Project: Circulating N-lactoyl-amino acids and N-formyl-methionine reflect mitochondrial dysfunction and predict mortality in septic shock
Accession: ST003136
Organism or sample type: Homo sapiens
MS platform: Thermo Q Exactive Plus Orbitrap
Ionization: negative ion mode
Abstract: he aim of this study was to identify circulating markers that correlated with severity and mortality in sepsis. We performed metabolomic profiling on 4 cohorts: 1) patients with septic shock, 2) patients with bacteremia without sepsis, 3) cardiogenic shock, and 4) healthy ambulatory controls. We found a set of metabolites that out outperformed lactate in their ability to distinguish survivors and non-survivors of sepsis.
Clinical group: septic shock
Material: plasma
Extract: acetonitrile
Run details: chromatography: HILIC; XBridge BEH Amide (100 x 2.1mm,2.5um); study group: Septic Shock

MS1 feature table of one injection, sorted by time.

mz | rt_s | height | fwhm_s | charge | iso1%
227.104 | 243 | 1.0e6 | 5 | - | -
539.250 | 243 | 7.7e5 | 5 | - | -
327.652 | 243 | 4.5e5 | 5 | - | -
116.051 | 243 | 3.4e5 | 6 | - | -
225.065 | 243 | 2.8e5 | 6 | - | -
308.078 | 243 | 2.7e5 | 5 | - | -
319.000 | 243 | 2.6e5 | 5 | - | -
239.060 | 243 | 2.0e5 | 5 | - | -
281.105 | 243 | 1.9e5 | 9 | 2 | 40
182.032 | 243 | 9.0e4 | 7 | - | -
106.041 | 243 | 7.1e4 | 26 | - | -
265.076 | 243 | 5.9e4 | 6 | - | -
116.934 | 243 | 4.0e4 | 10 | - | -
93.035 | 244 | 5.8e5 | 5 | - | -
147.030 | 244 | 5.6e5 | 11 | - | -
285.086 | 244 | 4.7e5 | 8 | - | -
541.266 | 244 | 3.3e5 | 7 | - | -
277.015 | 244 | 2.6e5 | 4 | - | -
487.113 | 244 | 2.6e5 | 5 | - | -
288.986 | 244 | 2.2e5 | 12 | - | -
351.111 | 244 | 2.1e5 | 7 | - | -
320.997 | 244 | 2.0e5 | 5 | - | -
204.080 | 244 | 1.6e5 | 6 | - | -
72.009 | 244 | 1.4e5 | 35 | - | -
235.045 | 244 | 1.3e5 | 10 | - | -
283.119 | 244 | 1.2e5 | 7 | - | -
378.242 | 244 | 1.1e5 | 21 | - | -
277.074 | 245 | 6.9e5 | 7 | - | -
196.048 | 245 | 4.9e5 | 6 | - | -
367.151 | 245 | 4.4e5 | 7 | - | -
126.905 | 245 | 3.8e5 | 3 | - | -
280.084 | 245 | 3.8e5 | 6 | - | -
274.003 | 245 | 2.3e5 | 6 | - | -
276.077 | 245 | 2.2e5 | 6 | - | -
279.088 | 245 | 2.0e5 | 9 | - | -
270.976 | 245 | 1.8e5 | 7 | - | -
291.996 | 245 | 1.0e5 | 12 | - | -
148.991 | 245 | 7.7e4 | 5 | - | -
171.027 | 247 | 9.5e5 | 10 | - | -
71.014 | 247 | 8.7e5 | 7 | - | -
360.077 | 247 | 8.4e5 | 8 | - | -
185.076 | 247 | 7.0e5 | 5 | - | -
428.157 | 247 | 6.4e5 | 6 | - | -
115.020 | 247 | 5.5e5 | 9 | - | -
174.038 | 247 | 5.1e5 | 12 | - | -
263.092 | 247 | 5.0e5 | 7 | - | -
74.024 | 247 | 4.8e5 | 7 | - | -
356.070 | 247 | 4.6e5 | 7 | - | -
246.075 | 247 | 4.6e5 | 7 | - | -
424.151 | 247 | 3.5e5 | 6 | - | -
269.088 | 247 | 3.2e5 | 7 | - | -
88.568 | 247 | 2.6e5 | 6 | - | -
89.484 | 247 | 2.5e5 | 8 | - | -
335.116 | 247 | 2.2e5 | 6 | - | -
217.012 | 247 | 2.0e5 | 6 | - | -
272.098 | 247 | 1.6e5 | 6 | - | -
276.085 | 247 | 1.5e5 | 6 | - | -
91.555 | 247 | 1.5e5 | 8 | - | -
80.212 | 247 | 1.4e5 | 5 | - | -
343.067 | 247 | 1.4e5 | 7 | - | -
282.990 | 247 | 1.3e5 | 10 | - | -
84.009 | 247 | 1.3e5 | 14 | - | -
427.161 | 247 | 1.2e5 | 6 | - | -
283.030 | 247 | 1.1e5 | 9 | - | -
226.057 | 247 | 9.3e4 | 8 | - | -
273.986 | 247 | 8.5e4 | 9 | - | -
723.883 | 248 | 6.1e5 | 8 | - | -
93.039 | 248 | 5.8e5 | 6 | - | -
227.032 | 248 | 5.5e5 | 6 | - | -
207.058 | 248 | 5.4e5 | 6 | - | -
118.031 | 248 | 3.9e5 | 8 | - | -
593.335 | 248 | 3.7e5 | 6 | - | -
222.030 | 248 | 3.5e5 | 6 | - | -
773.943 | 248 | 3.3e5 | 3 | - | -
399.130 | 248 | 3.2e5 | 5 | - | -
741.871 | 248 | 2.6e5 | 7 | - | -
144.045 | 248 | 2.4e5 | 7 | - | -
79.990 | 248 | 2.3e5 | 7 | - | -
783.811 | 248 | 2.2e5 | 6 | - | -
743.869 | 248 | 2.1e5 | 5 | - | -
245.064 | 248 | 1.9e5 | 8 | - | -
176.002 | 248 | 1.8e5 | 7 | - | -
359.081 | 248 | 1.7e5 | 7 | - | -
220.022 | 248 | 1.6e5 | 9 | - | -
165.079 | 248 | 1.6e5 | 8 | - | -
265.036 | 248 | 1.6e5 | 6 | - | -
209.067 | 248 | 1.5e5 | 12 | - | -
114.024 | 248 | 1.5e5 | 8 | - | -
344.135 | 248 | 1.4e5 | 6 | - | -
79.989 | 248 | 1.3e5 | 6 | - | -
126.905 | 249 | 9.0e5 | 5 | - | -
203.072 | 249 | 8.6e5 | 5 | - | -
206.074 | 249 | 7.0e5 | 6 | - | -
92.005 | 249 | 6.7e5 | 9 | - | -
117.056 | 249 | 6.3e5 | 7 | - | -
160.040 | 249 | 6.2e5 | 9 | - | -
106.050 | 249 | 5.8e5 | 3 | - | -
193.071 | 249 | 5.6e5 | 3 | - | -
204.030 | 249 | 5.1e5 | 8 | - | -
781.813 | 249 | 4.7e5 | 8 | - | -
202.068 | 249 | 3.7e5 | 3 | - | -
746.907 | 249 | 3.6e5 | 7 | - | -
215.054 | 249 | 3.3e5 | 5 | - | -
267.109 | 249 | 3.2e5 | 6 | - | -
743.933 | 249 | 2.3e5 | 6 | - | -
146.061 | 249 | 2.2e5 | 7 | - | -
328.152 | 249 | 2.2e5 | 8 | - | -
196.082 | 249 | 2.1e5 | 3 | - | -
146.983 | 249 | 1.7e5 | 8 | - | -
218.064 | 249 | 1.5e5 | 5 | - | -
114.936 | 249 | 1.2e5 | 29 | - | -
135.027 | 249 | 8.7e4 | 8 | - | -
149.993 | 249 | 8.7e4 | 8 | - | -
164.001 | 249 | 8.1e4 | 8 | - | -
273.075 | 249 | 7.5e4 | 11 | - | -
185.043 | 250 | 4.7e5 | 8 | - | -
627.375 | 250 | 4.5e5 | 7 | 1 | 45
527.286 | 250 | 2.7e5 | 5 | - | -
116.972 | 250 | 2.4e5 | 19 | - | -
221.006 | 251 | 2.2e5 | 7 | - | -
152.035 | 251 | 2.1e5 | 4 | - | -
331.033 | 251 | 9.4e4 | 8 | - | -
99.009 | 251 | 8.7e4 | 22 | - | -
115.921 | 251 | 6.4e4 | 5 | - | -
320.198 | 252 | 7.5e4 | 12 | - | -
137.036 | 252 | 6.4e4 | 6 | - | -
965.894 | 254 | 6.3e5 | 4 | - | -
129.019 | 254 | 5.0e5 | 8 | - | -
797.829 | 254 | 3.3e5 | 5 | - | -
212.091 | 254 | 1.8e5 | 5 | - | -
309.101 | 254 | 6.2e4 | 9 | - | -
190.072 | 255 | 5.6e5 | 5 | - | -
86.207 | 255 | 4.8e5 | 6 | - | -
116.072 | 255 | 3.9e5 | 6 | - | -
99.009 | 255 | 2.1e5 | 7 | - | -
173.057 | 255 | 1.6e5 | 7 | - | -
186.077 | 255 | 1.4e5 | 7 | - | -
271.052 | 255 | 1.4e5 | 7 | - | -
313.057 | 255 | 1.2e5 | 9 | - | -
92.988 | 255 | 9.0e4 | 9 | - | -
134.054 | 255 | 5.9e4 | 8 | - | -
269.055 | 256 | 3.8e5 | 8 | - | -
940.926 | 256 | 3.3e5 | 7 | 1 | 27
182.049 | 256 | 1.7e5 | 5 | - | -
295.140 | 256 | 1.6e5 | 5 | - | -
96.212 | 256 | 1.5e5 | 5 | - | -
983.931 | 256 | 1.4e5 | 6 | - | -
881.903 | 256 | 1.4e5 | 6 | - | -
161.082 | 256 | 1.3e5 | 5 | - | -
339.167 | 256 | 1.2e5 | 7 | - | -
294.156 | 256 | 9.3e4 | 6 | - | -
281.105 | 256 | 8.9e4 | 6 | - | -
223.098 | 256 | 8.5e4 | 8 | - | -
203.589 | 256 | 8.2e4 | 6 | - | -
173.082 | 256 | 7.7e4 | 10 | - | -
229.145 | 256 | 5.8e4 | 10 | - | -
159.056 | 256 | 4.9e4 | 9 | - | -
233.078 | 257 | 7.9e5 | 7 | 1 | 7
91.051 | 257 | 7.5e5 | 6 | - | -
143.046 | 257 | 6.3e5 | 7 | - | -
93.097 | 257 | 5.2e5 | 3 | - | -
821.853 | 257 | 5.1e5 | 7 | 1 | 19
119.017 | 257 | 3.1e5 | 9 | - | -
193.964 | 257 | 2.9e5 | 6 | - | -
189.067 | 257 | 2.5e5 | 7 | - | -
911.921 | 257 | 2.2e5 | 5 | - | -
86.318 | 257 | 2.1e5 | 5 | - | -
90.428 | 257 | 1.9e5 | 8 | - | -
776.346 | 257 | 1.5e5 | 5 | - | -
419.229 | 257 | 1.4e5 | 8 | - | -
103.015 | 257 | 1.4e5 | 6 | - | -
93.096 | 257 | 1.3e5 | 7 | - | -
203.093 | 257 | 1.1e5 | 8 | - | -
158.939 | 257 | 9.5e4 | 11 | - | -
188.093 | 257 | 9.0e4 | 7 | - | -
251.129 | 257 | 8.8e4 | 6 | - | -
171.103 | 257 | 7.8e4 | 11 | - | -
96.546 | 257 | 7.7e4 | 5 | - | -
208.969 | 257 | 6.2e4 | 5 | - | -
857.851 | 258 | 5.0e5 | 18 | 1 | 23
860.865 | 258 | 4.1e5 | 7 | 1 | 29
541.265 | 258 | 3.8e5 | 7 | 1 | 43
253.108 | 258 | 3.6e5 | 6 | - | -
92.876 | 258 | 3.2e5 | 7 | - | -
92.989 | 258 | 2.7e5 | 6 | - | -
304.123 | 258 | 1.6e5 | 6 | - | -
90.317 | 258 | 1.3e5 | 8 | - | -
776.792 | 258 | 1.1e5 | 7 | - | -
893.785 | 258 | 7.8e4 | 9 | - | -
284.268 | 258 | 6.6e4 | 6 | - | -
90.426 | 258 | 6.5e4 | 8 | - | -
125.036 | 258 | 6.1e4 | 14 | - | -
183.041 | 258 | 5.6e4 | 7 | - | -
199.098 | 258 | 3.9e4 | 5 | - | -
153.031 | 259 | 6.6e5 | 6 | - | -
574.092 | 259 | 5.1e5 | 5 | 1 | 28
251.114 | 259 | 5.1e5 | 5 | - | -
93.098 | 259 | 4.3e5 | 5 | - | -
216.088 | 259 | 4.1e5 | 9 | - | -
580.112 | 259 | 2.5e5 | 5 | - | -
